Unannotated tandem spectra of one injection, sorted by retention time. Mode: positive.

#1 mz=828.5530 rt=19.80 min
strong (>30%): 828.5556 770.4502
medium (5-30%): 812.5096 788.6105 787.6030 786.5784 771.4757 733.4592 647.4824 646.5131 645.4833 527.2252 520.4935 492.3573 478.3585 398.1183 396.3894 341.2862 339.3065 316.0041 98.0943 91.0478

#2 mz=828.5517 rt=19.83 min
strong (>30%): 828.5422
medium (5-30%): 812.8339 786.8505 786.5901 770.4684 769.4724 756.5773 733.4236 732.5285 680.4069 647.5068 646.4908 645.4707 588.1190 513.2377 415.3112 378.3073 310.2194 279.9808 146.9844 129.0578 118.0692

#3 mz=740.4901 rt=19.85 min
strong (>30%): 740.4819
medium (5-30%): 124.9985
weak (<5%): 672.8012 603.5402 601.5263 570.3922 557.4291 502.3303 478.4465 447.4508 424.3075 362.2657 355.2683 313.2384 306.2758 295.2692 198.2299 184.0754 109.0973 107.0775 98.9772 86.0870

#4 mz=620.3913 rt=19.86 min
strong (>30%): 620.3905
medium (5-30%): 125.0011
weak (<5%): 618.3315 617.8175 617.1303 616.8956 616.6207 606.6025 605.6286 605.3558 604.2836 603.3665 551.1770 550.3240 537.1368 522.3328 512.3685 499.3780 496.5171 479.3377 478.9920 184.0664

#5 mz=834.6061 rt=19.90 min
strong (>30%): 834.5972 792.7315 786.5945 679.4594 651.5240 633.4603 632.6370 612.6048 550.3668 525.3185 517.4003 506.3755 496.2281 479.3262 478.3274 477.3182 472.1397 338.0553 184.0805 136.9947 125.0053 104.1071

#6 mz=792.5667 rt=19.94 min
strong (>30%): 792.5720 652.5330 651.5279
medium (5-30%): 786.5980 780.5835 759.5660 758.6641 758.5327 742.5859 739.4660 653.5597 652.1385 526.3268 475.2224 423.2507 327.1840 310.3108 211.7852 184.0829 143.0299 125.0156 123.1116

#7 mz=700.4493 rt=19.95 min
strong (>30%): 700.4537
medium (5-30%): 339.2888 104.1023
weak (<5%): 698.8718 691.6544 643.3474 606.4255 600.4418 562.5253 561.5633 554.1492 503.2765 497.4867 439.3205 334.0808 313.2797 311.2570 294.6837 262.2427 184.0711 124.9879 98.9824

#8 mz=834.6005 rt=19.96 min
strong (>30%): 554.2717 550.3238 492.2543 479.3305 467.1639 419.2425 283.9934
medium (5-30%): 820.4760 801.3774 790.3378 575.5451 562.1902 551.3185 345.1131 303.0157 294.9636 268.0611 256.0208 218.0406 205.2275 124.9941 121.1214

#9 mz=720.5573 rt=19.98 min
strong (>30%): 720.5575 718.5037
medium (5-30%): 717.5934 184.0743 124.9981
weak (<5%): 718.0836 716.7147 665.4752 644.3867 618.2720 583.5413 580.5084 580.3516 535.5333 480.0468 455.0081 382.2915 361.2730 313.2658 143.0381 104.1087 98.9806

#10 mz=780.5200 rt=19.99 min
strong (>30%): 780.5121
medium (5-30%): 184.0759 125.0003
weak (<5%): 774.9960 767.6860 766.9961 721.4895 721.3783 640.5477 639.8203 639.5449 599.5284 598.5717 573.4861 550.3135 544.8966 502.3543 423.2343 346.0747 314.2889 107.0772 86.0945

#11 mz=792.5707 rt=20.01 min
strong (>30%): 653.5108 652.5605 651.5308
medium (5-30%): 786.5978 780.5341 774.6060 760.5045 756.5818 693.4626 681.4182 671.4815 651.8290 636.4966 601.4994 483.3032 466.2067 464.3142 441.2401 363.9610 270.1750 124.9959 119.0792

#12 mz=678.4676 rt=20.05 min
strong (>30%): 678.4633
medium (5-30%): 676.4393
weak (<5%): 675.6807 663.4631 660.4163 659.4246 646.4306 638.2735 637.3262 585.4634 584.4634 576.0292 575.1077 551.3188 536.4150 471.1972 389.1487 339.9207 309.1936 293.9554 184.0767 125.0018

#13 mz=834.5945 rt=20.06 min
strong (>30%): 653.5410 652.5144 651.5601 576.5065 575.4839 511.2306 508.5550 478.3208 365.9923 363.1096 305.9735 283.9962 124.9926
medium (5-30%): 828.6168 796.0187 780.4968 593.2981 530.4939 417.1524 384.0082 269.0028 264.2400

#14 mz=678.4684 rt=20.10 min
strong (>30%): 678.4656
medium (5-30%): 676.4529 637.3058 337.0290
weak (<5%): 662.4598 661.5479 660.3889 638.2919 601.4892 585.4520 584.4600 559.3067 506.3590 465.1034 458.1405 375.1932 337.3083 294.2029 279.0939 124.9939 104.0953 98.9828

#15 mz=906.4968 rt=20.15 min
strong (>30%): 890.7579 873.4680 835.8609 824.5345 720.5573 630.2969 625.5972 607.3481 592.2576 586.6100 564.2540 560.2257 557.2909 539.1520 527.3779 413.2253 360.0664 315.0075 305.9838 297.0037 130.1481 104.1095

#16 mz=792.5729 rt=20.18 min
strong (>30%): 653.5659 652.5386 651.5380
medium (5-30%): 788.6864 786.6016 781.8521 781.5227 760.5970 678.2884 654.5450 561.9020 553.2637 527.3286 508.3392 500.2019 478.3332 441.2489 409.3204 369.9627 184.0770 125.0224 110.0986

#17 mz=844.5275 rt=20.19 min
strong (>30%): 828.5140 788.6205 787.5693 786.6044 479.3057 329.2615 318.9705 313.0295
medium (5-30%): 839.3723 812.2800 807.5743 786.8146 783.4914 732.4658 711.5027 620.7169 618.3333 608.3868 596.1460 563.4836 478.4969 478.3152

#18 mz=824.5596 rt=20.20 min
strong (>30%): 769.4648 645.4747
medium (5-30%): 810.5222 809.8715 808.5940 785.7421 770.5047 769.2790 766.4750 765.5006 550.3514 530.2233 513.2322 498.1968 407.2255 401.0980 351.2156 297.2731 239.2468 146.9851 145.0982 104.1066

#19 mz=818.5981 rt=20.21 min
strong (>30%): 818.6019 808.5734 125.0031
medium (5-30%): 811.6435 809.5729 774.5762 763.6497 751.5031 686.1517 666.6698 608.6699 562.8644 483.5290 431.2444 390.1663 284.0314 264.2954 262.2482 184.0733 181.8689 133.0892 104.1022

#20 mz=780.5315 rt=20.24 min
strong (>30%): 780.5283
medium (5-30%): 721.4805 146.9776 124.9989
weak (<5%): 776.3789 769.4854 746.5497 725.4801 723.5070 722.4822 640.5797 598.4729 597.4671 577.5303 575.5142 467.2673 325.1907 184.0716 107.0918 104.1142 98.9778 95.0741

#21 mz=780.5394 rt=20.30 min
strong (>30%): 780.5398
medium (5-30%): 721.4742 184.0792 124.9967
weak (<5%): 778.1858 758.5330 756.5598 741.7620 723.4695 722.4985 641.5225 598.4222 575.5140 489.1834 407.7692 372.7110 363.2216 275.0746 147.0167 121.1044 104.1106 86.0930

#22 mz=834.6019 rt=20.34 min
strong (>30%): 834.5936
medium (5-30%): 787.5959 652.6922 652.5461 651.5347 632.3577 613.6177 575.4995 479.3181 478.3078 465.2310 451.3090 386.2110 357.1430 286.0165 281.0331 266.0776 185.0694 184.0641 108.0864 105.0668 104.1036

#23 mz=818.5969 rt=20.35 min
strong (>30%): 818.5931
medium (5-30%): 809.5721 808.6003 807.5820 785.5826 770.4847 761.6294 749.5079 674.3986 667.4525 661.5378 646.4688 555.1770 531.3073 524.2959 513.2783 508.3795 466.2428 465.2288 283.9922 268.0396 184.0783

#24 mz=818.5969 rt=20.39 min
strong (>30%): 818.5966
medium (5-30%): 812.6002 811.6591 810.6950 809.5718 808.5549 807.6172 806.5557 798.6062 789.6014 786.5834 774.5340 768.5377 652.6304 624.5201 611.5078 564.2654 518.3690 184.0849 124.9945 123.1123 98.9890

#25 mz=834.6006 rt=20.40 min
strong (>30%): 834.6096 478.3391
medium (5-30%): 800.5530 776.5491 693.8139 666.5328 655.5776 654.5682 651.5283 580.2879 550.4653 547.5493 525.6456 472.1101 441.2229 433.6783 313.9366 307.0100 305.0328 283.9990 184.0669 104.1012

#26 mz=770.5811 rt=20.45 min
strong (>30%): 630.5555 629.5408
medium (5-30%): 768.5837 632.5369 631.5527 627.5409 487.2874 109.1104 105.0775 95.0841
weak (<5%): 767.6957 762.4061 756.5560 712.1086 710.5166 678.7076 639.6102 628.5432 482.3261 401.2708 311.3085 125.0010

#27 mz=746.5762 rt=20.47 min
strong (>30%): 746.5785 744.5648
medium (5-30%): 603.5201 184.0786 124.9986
weak (<5%): 743.5527 738.5746 682.3610 671.5193 605.5364 604.5342 575.4980 569.1257 559.4307 455.2731 451.9597 276.0502 147.0806 104.0968 98.9810 91.0588 86.1066

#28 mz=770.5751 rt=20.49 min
strong (>30%): 770.5861 630.5443 629.5505
medium (5-30%): 768.5709 713.4301 631.5593 629.7672 628.5136 627.5232 333.2867
weak (<5%): 767.5653 756.5420 739.0262 734.5738 698.7566 639.8449 490.3690 435.0352 416.1904 284.2902 109.1000 96.0448

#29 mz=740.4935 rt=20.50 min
strong (>30%): 738.6324 738.4918 737.5693 603.5198 184.0785
medium (5-30%): 723.5219 661.2886 644.4807 631.3260 601.5304 596.4069 562.0439 441.3515 439.3514 408.7461 311.3047 309.2228 146.9869 107.0774 103.0503 98.9772 86.0887

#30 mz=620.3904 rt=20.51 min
strong (>30%): 620.3856
medium (5-30%): 184.0642 104.1010
weak (<5%): 618.3218 605.5819 604.7045 544.8077 540.3833 515.0901 497.8828 479.4210 464.3243 450.2840 444.0095 440.0783 439.3523 389.2381 384.3198 327.1994 314.1897 137.0855 104.9297

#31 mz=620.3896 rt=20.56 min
strong (>30%): 620.3908
medium (5-30%): 480.1125 355.2254 185.0723 104.1046
weak (<5%): 618.3354 585.3206 575.5392 551.8486 543.2776 525.2266 481.3775 464.1987 459.2088 371.2203 357.3416 344.1078 341.2968 340.2870 184.0882 124.9941 108.0633

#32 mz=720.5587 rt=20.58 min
strong (>30%): 720.5541 718.5057
medium (5-30%): 184.0711 124.9969 104.1018
weak (<5%): 717.5239 701.4562 663.3593 650.8957 581.5257 549.4915 546.2927 495.6817 463.8229 449.9697 402.1640 323.2174 295.2263 270.9547 258.9904 98.9780 86.1033

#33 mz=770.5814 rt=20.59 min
strong (>30%): 770.5889 768.5609 630.5446 629.5455
medium (5-30%): 757.5436 756.5682 713.4482 631.5529 628.5288 627.5290 504.3053 332.2850 124.9984
weak (<5%): 734.5754 709.4842 629.8156 446.3191 184.0591 146.9892 120.0994 119.0831 104.1229

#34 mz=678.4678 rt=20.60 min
strong (>30%): 678.4690
medium (5-30%): 676.4363 623.2970 124.9973
weak (<5%): 675.4278 623.4646 616.3782 614.3949 599.5013 590.3261 546.3083 537.3542 441.4439 416.0661 395.2236 394.1944 382.9645 355.1664 309.2729 184.0702 98.9820 97.0596

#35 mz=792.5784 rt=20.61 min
strong (>30%): 792.5809
medium (5-30%): 786.3559 779.5137 757.6010 735.7996 735.5736 734.5798 697.4355 654.5291 652.5217 651.5229 184.0744 124.9986
weak (<5%): 786.5949 784.5526 667.4578 653.5185 590.5121 586.5986 526.7523 525.3278 478.3300

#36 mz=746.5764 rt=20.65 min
strong (>30%): 746.5737
medium (5-30%): 744.5662
weak (<5%): 743.5698 704.3767 684.4603 629.5379 605.5487 604.5357 603.5151 575.5389 412.9262 361.2566 308.3086 281.2320 264.3271 184.0753 143.0189 124.9993 109.0984 104.1069 103.9977 98.9815

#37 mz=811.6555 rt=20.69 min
strong (>30%): 628.5304 627.5189 184.0719 124.9939
medium (5-30%): 808.2408 808.0309 795.6239 793.6781 755.4930 648.6703 502.3322 429.8067 274.2241 262.2521 147.9780 146.9782 126.0052 119.0808 118.0647 112.1216 104.1048 86.0907

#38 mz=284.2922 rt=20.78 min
strong (>30%): 284.2928
weak (<5%): 257.0783 165.0651 125.0995 107.0917 98.9965 97.0966

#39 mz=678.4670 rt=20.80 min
strong (>30%): 678.4656 676.4432
medium (5-30%): 184.0766 124.9977
weak (<5%): 675.4457 663.5069 659.4051 612.4482 608.5325 598.4811 565.3577 561.3486 546.0917 536.4326 463.8839 357.1459 337.2079 291.1859 282.0242 185.1125 98.9811 86.0929

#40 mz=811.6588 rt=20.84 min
strong (>30%): 811.6554
medium (5-30%): 794.6316 628.5446 627.5312 502.3290 184.0701 125.0010 104.1024
weak (<5%): 738.4481 737.0865 629.4668 516.4533 507.3741 401.2656 308.2750 270.0353 129.0502 118.0727 109.0964 100.9913 97.0595 87.0951

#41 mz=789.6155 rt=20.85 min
strong (>30%): 789.6129
medium (5-30%): 734.5625 651.5298 125.0018
weak (<5%): 787.1957 784.5804 774.3049 772.5319 767.0502 756.5151 735.5670 642.6802 614.2206 605.5183 479.3256 469.9600 185.0706 184.0750 125.9988 104.1184 98.9827 86.0944

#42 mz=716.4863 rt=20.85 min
strong (>30%): 716.4882
medium (5-30%): 184.0766 124.9952
weak (<5%): 714.4208 712.9631 701.5350 699.4659 672.8367 658.4372 464.3204 452.2217 422.8018 341.9669 307.6668 269.2425 268.0064 213.0681 186.0773 143.0816 143.0039 104.0937 98.9736

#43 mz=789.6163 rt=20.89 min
strong (>30%): 789.6174
medium (5-30%): 734.5626 651.5393 124.9925
weak (<5%): 766.6277 757.5542 744.5547 735.5668 651.7219 575.5167 548.3413 528.3511 527.3806 524.2559 513.3633 505.3831 478.3270 358.0603 355.2063 184.0750 104.1046 95.0835

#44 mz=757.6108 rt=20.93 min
strong (>30%): 757.6063 184.0762 124.9982
medium (5-30%): 697.4651 185.0656 104.1062 98.9788
weak (<5%): 755.7200 755.4760 733.8923 718.5496 713.0276 704.4405 698.4650 577.2474 573.4792 566.9501 552.4887 547.3461 441.2128 185.1436 109.0969

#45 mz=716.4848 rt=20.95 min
strong (>30%): 716.4861
medium (5-30%): 184.0670 124.9957
weak (<5%): 714.4505 700.7447 699.5755 646.6913 620.3954 596.2801 574.4335 573.4723 524.3123 521.6837 493.1497 466.2228 452.1512 407.3779 397.0713 263.0833 104.1093 98.9745 86.0942

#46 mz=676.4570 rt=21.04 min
strong (>30%): 676.4486
medium (5-30%): 674.4415 184.0728
weak (<5%): 674.9439 674.5743 645.4083 614.0402 569.3284 562.3380 558.6379 535.4240 522.3475 517.2999 495.4747 478.3045 472.2502 447.2644 412.3354 284.0258 124.9956 104.1018 98.9826

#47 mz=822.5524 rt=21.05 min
strong (>30%): 808.2562 786.5944 765.4983 764.5550 763.5021 689.0270 677.4628 654.8282 641.4441 628.6461 625.5051 551.6577 528.3449 526.3199 506.3745 478.3364 410.0921 394.7009 312.0241 283.0254 184.1011 127.0051

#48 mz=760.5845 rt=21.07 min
strong (>30%): 760.5826
medium (5-30%): 758.5796 184.0775 124.9973
weak (<5%): 757.6033 185.0781 104.1064 98.9786

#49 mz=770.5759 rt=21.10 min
strong (>30%): 770.5786 630.5548 629.5528
medium (5-30%): 768.5629 631.5511 184.0764
weak (<5%): 768.7765 760.5547 756.5359 709.4838 628.8465 627.5244 341.3010 333.3210 332.2914 146.9819 124.9904 121.1461 119.0936 104.0948 93.0646 91.0429

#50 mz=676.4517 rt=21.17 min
strong (>30%): 676.4507
medium (5-30%): 124.9946
weak (<5%): 674.4683 672.3541 663.6896 662.4695 661.4349 648.3177 629.5946 595.3301 550.4495 546.8053 504.9172 503.5855 496.3478 471.2245 322.2600 319.6527 184.0818 125.9993 104.1043 86.0892

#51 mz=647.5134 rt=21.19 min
strong (>30%): 647.5142
medium (5-30%): 633.6912 630.4923 629.5150 565.4232 537.3781 504.4602 482.3720 467.3498 459.2861 432.8649 242.0637 124.9979 105.1001 104.1016
weak (<5%): 645.3437 631.4863 604.0845 590.6942 590.3795 419.0854 299.1281

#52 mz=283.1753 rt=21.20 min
strong (>30%): 257.0999 133.0779 118.0611 117.0534
medium (5-30%): 260.8670

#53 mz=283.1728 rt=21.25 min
strong (>30%): 266.2216 165.9904 138.0084 125.0222 117.0486

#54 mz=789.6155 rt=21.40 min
strong (>30%): 789.6107
medium (5-30%): 772.5280 734.5421 652.5173 651.5452 125.0024 104.0958
weak (<5%): 785.7795 774.5263 773.5538 769.5526 731.3793 706.5635 653.5479 649.6077 639.5122 505.3170 504.5139 502.3154 268.2853 184.0748 140.0071

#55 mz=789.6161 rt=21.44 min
strong (>30%): 789.6113
medium (5-30%): 772.5574 651.5208 605.5366 283.9864 184.0837 104.1014
weak (<5%): 784.9987 784.5560 782.3054 775.4373 773.5767 761.5657 738.0850 731.2734 649.5704 528.3533 468.3489 445.2718 408.3118 185.0698 125.9974

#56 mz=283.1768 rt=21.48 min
strong (>30%): 281.2433 279.1122 255.0589 117.0522 111.0883

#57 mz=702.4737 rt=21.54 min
strong (>30%): 702.4677
medium (5-30%): 700.4518 561.5377 184.0801
weak (<5%): 700.0411 687.4656 684.5414 683.5391 677.7830 623.4656 565.5155 562.5060 519.4342 513.3173 491.3258 420.2879 418.1942 282.2739 124.9995 121.0964 107.0805 104.1097

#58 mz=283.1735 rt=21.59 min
strong (>30%): 226.9270 117.0583 104.0434 102.0303

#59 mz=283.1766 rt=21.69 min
strong (>30%): 281.0909 257.0966 154.0420 139.0213 124.9947 118.0672 117.0529 91.0484 89.0510
medium (5-30%): 145.1467

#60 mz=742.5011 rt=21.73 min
strong (>30%): 742.5015
medium (5-30%): 740.5008 605.5521 603.5232 184.0833 124.9977
weak (<5%): 715.0430 700.6180 674.3309 671.1342 611.8069 604.6303 604.5148 570.2401 308.2935 282.2623 264.2871 227.1871 209.0166 153.1309 104.1248 98.9771

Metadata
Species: Homo sapiens
Acquired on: micrOTOF-Q II
Material: blood
Extract: acetonitrile-methanol (1:1)
Clinical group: COVID-19 (SARS-CoV-2), hospitalized
Method: reverse phase C18, ESI positive, micrOTOF-Q II
Data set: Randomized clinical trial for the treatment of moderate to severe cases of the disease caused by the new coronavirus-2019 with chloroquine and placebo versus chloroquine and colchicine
